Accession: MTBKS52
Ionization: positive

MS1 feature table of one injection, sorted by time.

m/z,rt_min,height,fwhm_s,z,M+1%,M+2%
123.043,0.70,2.6e1,4,-,-,-
870.823,0.70,2.5e1,4,-,-,-
584.889,0.70,2.2e1,3,-,-,-
869.818,0.70,1.9e1,2,-,-,-
643.868,0.71,7.2e1,4,-,-,-
702.787,0.71,6.3e1,3,-,-,-
256.942,0.71,6.2e1,4,-,-,-
555.854,0.71,6.1e1,3,-,-,-
644.852,0.71,5.7e1,3,-,-,-
443.875,0.71,4.4e1,3,-,-,-
483.854,0.71,4.4e1,4,-,-,-
110.264,0.71,3.9e1,3,-,-,-
450.904,0.71,3.7e1,2,-,-,-
614.873,0.71,3.3e1,3,-,-,-
153.036,0.71,1.7e1,2,-,-,-
170.064,0.71,1.5e1,4,-,-,-
441.877,0.72,6.3e1,3,-,-,-
524.901,0.72,6.1e1,4,-,-,-
412.926,0.72,5.9e1,4,-,-,-
327.897,0.72,5.8e1,3,-,-,-
411.927,0.72,5.0e1,3,-,-,-
557.857,0.72,5.0e1,3,-,-,-
116.989,0.72,3.1e1,3,-,-,-
132.998,0.72,2.9e1,5,-,-,-
115.989,0.73,3.9e1,4,-,-,-
447.828,0.73,1.5e1,3,-,-,-
107.961,0.73,1.5e1,3,-,-,-
127.021,0.74,1.6e1,4,-,-,-
358.840,0.78,6.1e1,3,-,-,-
696.660,0.79,7.2e1,4,-,-,-
1384.318,0.79,6.5e1,3,-,-,-
630.691,0.79,4.2e1,3,-,-,-
1301.354,0.79,3.7e1,2,-,-,-
459.776,0.79,7.8e1,3,-,-,-
1374.332,0.79,4.8e1,3,-,-,-
166.915,0.83,7.8e1,2,-,-,-
332.822,0.83,6.5e1,3,-,-,-
134.045,0.84,7.8e1,2,-,-,-
133.063,0.84,4.8e1,3,-,-,-
258.112,0.85,6.0e1,3,-,-,-
131.055,0.85,6.8e1,3,-,-,-
510.795,0.85,2.6e1,4,-,-,-
252.974,0.86,5.2e1,3,-,-,-
118.085,0.86,3.5e1,3,-,-,-
520.929,0.86,3.1e1,2,-,-,-
177.064,0.87,3.6e1,2,-,-,-
388.906,0.87,2.4e1,4,-,-,-
456.122,0.90,6.8e1,2,-,-,-
513.112,0.90,3.8e1,3,-,-,-
1578.988,0.93,6.3e1,2,-,-,-
134.046,0.93,5.2e1,10,-,-,-
475.187,0.93,3.7e1,4,-,-,-
261.037,0.94,6.4e1,3,-,-,-
652.233,0.94,6.4e1,2,-,-,-
696.224,0.94,5.4e1,3,2,85,-
883.248,0.94,5.1e1,3,-,-,-
219.101,0.94,4.2e1,5,-,-,-
231.098,0.94,3.5e1,2,-,-,-
152.056,0.94,3.3e1,4,-,-,-
886.258,0.94,2.7e1,3,-,-,-
143.036,0.94,2.3e1,3,-,-,-
136.062,0.95,7.1e1,3,-,-,-
783.217,0.95,6.3e1,3,-,-,-
1032.309,0.95,5.6e1,2,-,-,-
217.129,0.95,5.5e1,2,-,-,-
115.040,0.95,5.5e1,3,-,-,-
112.052,0.95,4.7e1,3,-,-,-
432.171,0.95,4.6e1,5,-,-,-
441.101,0.95,4.5e1,4,-,-,-
712.687,0.95,4.3e1,3,-,-,-
1054.316,0.95,4.2e1,4,2,66,-
360.155,0.95,4.0e1,4,-,-,-
1080.264,0.95,3.4e1,3,-,-,-
201.088,0.95,2.6e1,4,-,-,-
366.114,0.96,5.0e1,3,-,-,-
129.019,0.96,1.5e1,4,-,-,-
381.551,0.96,7.4e1,3,-,-,-
558.093,0.96,6.1e1,3,-,-,-
448.167,0.96,4.8e1,5,-,-,-
354.103,0.96,3.4e1,6,-,-,-
776.115,0.97,7.1e1,5,-,-,-
643.167,0.97,6.3e1,4,-,-,-
1141.249,0.97,5.3e1,4,-,-,-
1201.235,0.97,4.7e1,5,-,-,-
184.076,0.97,2.0e1,4,-,-,-
799.125,0.98,5.8e1,4,-,-,-
455.016,0.98,5.2e1,4,-,-,-
1239.180,0.98,3.6e1,4,-,-,-
518.995,0.99,2.7e1,5,-,-,-
463.058,0.99,1.7e1,9,-,-,-
210.943,1.00,4.4e1,4,-,-,-
519.006,1.00,2.8e1,5,-,-,-
457.013,1.00,2.5e1,3,-,-,-
1203.219,1.00,1.9e1,3,-,-,-
275.993,1.01,6.0e1,6,-,-,-
499.120,1.01,4.1e1,6,-,-,-
897.074,1.01,2.5e1,5,-,-,-
576.093,1.01,4.5e1,4,-,-,-
185.011,1.01,2.4e1,3,-,-,-
138.058,1.01,2.2e1,4,-,-,-
348.075,1.02,3.7e1,5,-,-,-
230.997,1.02,3.4e1,4,-,-,-
495.013,1.03,3.7e1,6,-,-,-
397.038,1.03,3.1e1,6,-,-,-
396.036,1.04,6.7e1,9,-,-,-
397.047,1.04,2.7e1,8,-,-,-
475.177,1.04,1.5e1,3,-,-,-
275.997,1.06,4.5e1,5,-,-,-
321.969,1.06,1.9e1,3,-,-,-
314.973,1.10,1.7e1,4,-,-,-
499.115,1.10,1.7e1,3,-,-,-
134.043,1.10,1.7e1,6,-,-,-
275.988,1.11,4.1e1,7,-,-,-
264.024,1.11,3.7e1,5,-,-,-
451.038,1.11,2.5e1,6,-,-,-
643.158,1.11,1.4e1,5,-,-,-
247.043,1.12,3.3e1,11,-,-,-
322.973,1.12,4.7e1,5,-,-,-
495.009,1.12,2.4e1,3,-,-,-
531.058,1.12,2.1e1,4,-,-,-
102.057,1.13,1.6e1,4,-,-,-
115.038,1.14,2.6e1,8,-,-,-
157.014,1.15,2.9e1,7,-,-,-
129.022,1.16,1.5e1,8,-,-,-
362.998,1.17,3.6e1,5,-,-,-
141.958,1.19,2.3e1,8,-,-,-
314.080,1.19,1.6e1,4,-,-,-
125.023,1.20,1.8e1,5,-,-,-
230.996,1.22,1.3e1,4,-,-,-
141.962,1.23,3.0e1,6,-,-,-
280.943,1.23,1.6e1,4,-,-,-
227.014,1.23,1.5e1,5,-,-,-
113.963,1.23,2.1e1,6,-,-,-
322.079,1.23,1.7e1,5,-,-,-
464.002,1.23,1.3e1,4,-,-,-
275.996,1.24,4.5e1,7,-,-,-
514.132,1.25,4.5e1,3,-,-,-
127.041,1.25,2.8e1,20,-,-,-
128.954,1.25,2.2e1,8,-,-,-
396.036,1.28,3.8e1,9,-,-,-
145.050,1.29,1.2e1,4,-,-,-
101.024,1.31,3.2e1,4,-,-,-
115.040,1.31,3.0e1,17,-,-,-
143.035,1.31,2.8e1,7,-,-,-
129.018,1.31,1.8e1,6,-,-,-
203.053,1.31,1.6e1,2,-,-,-
136.064,1.32,5.2e1,6,-,-,-
308.095,1.32,4.8e1,4,-,-,-
189.038,1.32,3.4e1,5,-,-,-
113.029,1.32,2.5e1,4,-,-,-
486.126,1.32,2.4e1,3,-,-,-
134.043,1.33,1.3e1,8,-,-,-
364.064,1.34,6.9e1,3,-,-,-
365.103,1.34,2.9e1,6,-,-,-
141.960,1.34,2.7e1,6,-,-,-
451.051,1.34,3.9e1,3,-,-,-
124.041,1.34,3.4e1,4,-,-,-
275.993,1.35,3.2e1,6,-,-,-
382.078,1.35,2.6e1,4,-,-,-
147.074,1.36,1.7e1,10,-,-,-
185.008,1.37,6.7e1,6,-,-,-
141.957,1.39,3.4e1,3,-,-,-
191.021,1.40,2.3e1,4,-,-,-
246.983,1.40,2.0e1,4,-,-,-
562.130,1.40,1.2e1,5,-,-,-
113.964,1.41,2.0e1,7,-,-,-
465.980,1.41,2.0e1,7,-,-,-
157.016,1.42,2.9e1,6,-,-,-
175.026,1.42,2.7e1,3,-,-,-
104.053,1.43,4.3e1,5,-,-,-
143.032,1.43,3.0e1,4,-,-,-
269.974,1.43,2.3e1,4,-,-,-
382.095,1.43,1.7e1,3,-,-,-
134.045,1.43,1.7e1,4,-,-,-
145.018,1.43,1.6e1,5,-,-,-
392.985,1.45,1.8e1,6,-,-,-
308.093,1.46,2.0e1,3,-,-,-
406.992,1.46,1.3e1,6,-,-,-
435.972,1.46,1.2e1,5,-,-,-
348.072,1.47,4.1e1,4,-,-,-
158.968,1.48,2.5e1,4,-,-,-
228.051,1.50,3.0e1,5,-,-,-
147.078,1.50,2.8e1,6,-,-,-
591.064,1.50,1.3e1,4,-,-,-
449.976,1.51,6.9e1,4,-,-,-
227.015,1.51,5.1e1,5,-,-,-
148.062,1.51,3.3e1,6,-,-,-
544.077,1.51,1.9e1,4,-,-,-
125.024,1.51,6.7e1,6,-,-,-
141.018,1.51,6.2e1,4,1,8,-
405.983,1.51,5.6e1,3,-,-,-
452.987,1.51,3.0e1,5,-,-,-
462.982,1.52,4.4e1,6,-,-,-
277.033,1.52,3.1e1,3,-,-,-
365.109,1.52,1.6e1,6,-,-,-
193.032,1.53,1.9e1,5,-,-,-
440.983,1.54,6.4e1,4,-,-,-
147.028,1.54,5.5e1,5,-,-,-
365.101,1.54,1.3e1,10,-,-,-
111.008,1.55,7.6e1,6,-,-,-
230.989,1.55,7.3e1,5,-,-,-
175.026,1.55,4.8e1,4,-,-,-
215.016,1.55,4.3e1,4,-,-,-
439.992,1.55,3.9e1,5,-,-,-
201.955,1.55,2.7e1,10,-,-,-
187.106,1.56,2.6e1,4,-,-,-
248.030,1.56,2.5e1,4,-,-,-
104.106,1.56,2.0e1,5,-,-,-
307.077,1.57,2.6e1,5,-,-,-
229.157,1.59,4.3e1,3,-,-,-
175.113,1.60,1.2e1,5,-,-,-
242.993,1.61,2.0e1,4,-,-,-
141.959,1.62,4.8e1,7,-,-,-
275.994,1.62,1.9e1,6,-,-,-
348.072,1.63,3.3e1,6,-,-,-
544.129,1.63,2.7e1,3,-,-,-
130.049,1.64,5.3e1,7,-,-,-
211.964,1.65,2.1e1,6,-,-,-
148.061,1.65,1.9e1,2,-,-,-
201.951,1.66,1.6e1,4,-,-,-
130.965,1.67,2.3e1,5,-,-,-
130.052,1.67,4.6e1,4,-,-,-
130.968,1.67,2.8e1,20,-,-,-
228.971,1.68,5.2e1,5,-,-,-
127.039,1.71,2.1e1,12,-,-,-
322.081,1.71,1.4e1,4,-,-,-
158.962,1.73,4.9e1,23,-,-,-
141.961,1.74,5.3e1,13,-,-,-
166.061,1.75,2.7e1,4,-,-,-
127.035,1.77,1.8e1,4,-,-,-
170.083,1.77,1.8e1,6,-,-,-
143.034,1.78,1.5e1,5,-,-,-
124.050,1.78,4.3e1,3,-,-,-
182.080,1.78,4.2e1,3,-,-,-
594.172,1.78,1.5e1,4,-,-,-
121.066,1.80,3.8e1,5,-,-,-
337.093,1.80,2.2e1,5,-,-,-
292.130,1.80,1.4e1,4,-,-,-
696.083,1.81,6.3e1,3,-,-,-
538.129,1.81,4.8e1,3,-,-,-
697.077,1.81,2.5e1,5,-,-,-
364.068,1.81,1.3e1,3,-,-,-
169.020,1.81,1.3e1,5,-,-,-
106.050,1.81,1.2e1,4,-,-,-
385.084,1.82,5.8e1,5,-,-,-
190.072,1.82,2.9e1,4,-,-,-
360.146,1.83,1.2e1,5,-,-,-
128.950,1.84,2.7e1,5,-,-,-
115.039,1.84,1.5e1,10,-,-,-
229.155,1.85,4.9e1,8,-,-,-
524.207,1.88,2.3e1,4,-,-,-
205.035,1.88,1.9e1,10,-,-,-
381.093,1.88,1.7e1,5,-,-,-
166.058,1.89,6.0e1,4,-,-,-
119.049,1.89,5.0e1,4,-,-,-
113.964,1.89,3.5e1,9,-,-,-
298.566,1.89,3.5e1,4,-,-,-
275.559,1.89,2.1e1,4,-,-,-
152.057,1.89,7.6e1,4,-,-,-
269.160,1.89,7.4e1,3,-,-,-
308.080,1.89,7.4e1,4,2,27,-
328.155,1.89,3.3e1,3,-,-,-
219.135,1.89,2.5e1,3,-,-,-
275.011,1.89,2.3e1,4,-,-,-
201.993,1.89,1.6e1,3,-,-,-
148.052,1.89,1.5e1,5,-,-,-
213.979,1.90,3.5e1,4,-,-,-
347.064,1.90,3.3e1,3,-,-,-
410.007,1.90,2.4e1,2,-,-,-
159.026,1.90,1.7e1,5,-,-,-
217.950,1.91,3.3e1,6,-,-,-
292.994,1.91,1.6e1,3,-,-,-
170.046,1.94,5.8e1,4,-,-,-
169.012,1.94,5.9e1,5,-,-,-
241.158,1.94,4.8e1,4,-,-,-
322.094,1.94,3.1e1,4,-,-,-
101.028,1.97,1.3e1,6,-,-,-
121.064,1.98,3.1e1,3,-,-,-
219.135,2.00,3.8e1,3,-,-,-
307.085,2.00,2.3e1,9,-,-,-
113.962,2.00,3.2e1,5,-,-,-
318.159,2.00,1.3e1,3,-,-,-
130.049,2.00,1.3e1,4,-,-,-
649.222,2.01,2.0e1,3,-,-,-
233.150,2.03,3.3e1,3,-,-,-
116.072,2.04,2.5e1,5,-,-,-
133.108,2.05,7.2e1,3,-,-,-
186.961,2.09,1.6e1,3,-,-,-
128.950,2.11,5.0e1,6,-,-,-
241.160,2.11,2.8e1,4,-,-,-
334.160,2.13,5.4e1,4,-,-,-
171.028,2.13,2.0e1,4,-,-,-
111.019,2.13,1.5e1,4,-,-,-
123.044,2.18,1.5e1,3,-,-,-
128.952,2.19,4.3e1,23,-,-,-
261.145,2.20,7.6e1,3,-,-,-
568.138,2.21,4.2e1,3,-,-,-
113.966,2.24,4.7e1,21,-,-,-
150.053,2.24,1.3e1,3,-,-,-
114.971,2.25,1.3e1,8,-,-,-
160.075,2.27,6.2e1,3,-,-,-
203.138,2.27,4.7e1,3,-,-,-
141.059,2.31,2.0e1,4,-,-,-
112.962,2.32,1.5e1,4,-,-,-
189.121,2.33,3.8e1,3,-,-,-
186.957,2.33,2.5e1,4,-,-,-
114.972,2.33,1.9e1,3,-,-,-
283.129,2.34,3.5e1,2,-,-,-
111.021,2.38,2.0e1,10,-,-,-
271.073,2.38,2.7e1,4,-,-,-
128.950,2.41,4.1e1,12,-,-,-
318.170,2.41,1.9e1,3,-,-,-
157.050,2.44,1.3e1,2,-,-,-
169.051,2.45,4.8e1,3,-,-,-
143.068,2.45,2.4e1,2,-,-,-
130.967,2.46,5.4e1,43,-,-,-
247.129,2.47,5.8e1,2,-,-,-
186.959,2.48,2.9e1,6,-,-,-
112.959,2.49,1.3e1,7,-,-,-
219.969,2.53,2.5e1,5,-,-,-
131.049,2.55,5.6e1,4,-,-,-
149.057,2.55,4.7e1,3,-,-,-
107.052,2.56,1.7e1,3,-,-,-
137.060,2.59,3.7e1,3,-,-,-
344.085,2.60,3.4e1,3,-,-,-
338.104,2.60,2.6e1,6,-,-,-
379.162,2.60,2.2e1,2,-,-,-
141.959,2.60,4.1e1,21,-,-,-
311.120,2.60,4.0e1,4,-,-,-
434.157,2.61,5.5e1,6,-,-,-
317.181,2.64,2.1e1,2,-,-,-
111.020,2.66,2.1e1,5,-,-,-
169.045,2.66,1.7e1,4,-,-,-
113.964,2.66,5.4e1,15,-,-,-
385.111,2.66,2.9e1,3,-,-,-
195.121,2.67,2.2e1,3,-,-,-
217.108,2.67,2.0e1,4,-,-,-
233.149,2.71,1.8e1,2,-,-,-
404.148,2.71,6.4e1,4,-,-,-
308.093,2.71,5.4e1,4,-,-,-
422.157,2.71,2.6e1,5,-,-,-
494.242,2.72,1.5e1,3,-,-,-
128.953,2.73,4.4e1,18,-,-,-
114.972,2.73,1.8e1,5,-,-,-
173.128,2.74,2.5e1,3,-,-,-
201.120,2.74,2.2e1,5,-,-,-
331.197,2.74,1.3e1,3,-,-,-
111.018,2.76,1.9e1,6,-,-,-
169.981,2.76,1.3e1,5,-,-,-
171.028,2.77,1.6e1,4,-,-,-
308.090,2.78,5.3e1,4,-,-,-
516.228,2.80,2.7e1,4,-,-,-
113.966,2.81,5.2e1,10,-,-,-
132.101,2.86,2.2e1,4,-,-,-
111.020,2.90,1.9e1,18,-,-,-
111.985,2.90,1.2e1,4,-,-,-
243.135,2.94,4.3e1,3,-,-,-
128.950,2.96,5.2e1,8,-,-,-
141.957,2.96,3.8e1,4,-,-,-
114.968,2.97,1.4e1,4,-,-,-
141.958,3.00,4.1e1,7,-,-,-
159.964,3.02,1.2e1,8,-,-,-
298.097,3.04,7.7e1,4,-,-,-
112.961,3.05,1.3e1,5,-,-,-
135.105,3.14,2.1e1,4,-,-,-
229.151,3.15,6.6e1,5,-,-,-
114.968,3.19,1.6e1,8,-,-,-
115.964,3.19,1.5e1,4,-,-,-
146.060,3.20,4.3e1,3,-,-,-
192.064,3.20,3.3e1,3,-,-,-
190.083,3.21,3.1e1,4,-,-,-
209.088,3.22,2.0e1,3,-,-,-
593.193,3.23,3.0e1,4,-,-,-
427.069,3.23,2.3e1,2,-,-,-
165.052,3.24,2.1e1,3,-,-,-
308.168,3.24,2.0e1,4,-,-,-
420.141,3.25,1.6e1,4,-,-,-
237.125,3.26,3.6e1,3,-,-,-
130.967,3.26,5.3e1,47,-,-,-
112.016,3.30,1.4e1,4,-,-,-
338.090,3.31,6.0e1,2,-,-,-
494.153,3.31,2.2e1,3,-,-,-
277.119,3.31,1.4e1,4,-,-,-
436.137,3.33,2.0e1,4,-,-,-
145.930,3.34,1.9e1,12,-,-,-
170.056,3.34,1.7e1,2,-,-,-
261.145,3.35,3.9e1,2,-,-,-
757.207,3.35,2.8e1,3,-,-,-
111.021,3.35,1.8e1,4,-,-,-
145.087,3.37,1.6e1,4,-,-,-
141.960,3.38,3.6e1,24,-,-,-
743.205,3.39,1.8e1,4,-,-,-
128.954,3.41,4.7e1,19,-,-,-
552.242,3.41,1.3e1,4,-,-,-
141.957,3.43,3.1e1,6,-,-,-
186.956,3.43,2.6e1,6,-,-,-
113.965,3.46,5.8e1,55,-,-,-
147.043,3.47,1.6e1,4,-,-,-
112.966,3.47,1.5e1,5,-,-,-
307.176,3.48,1.4e1,4,-,-,-
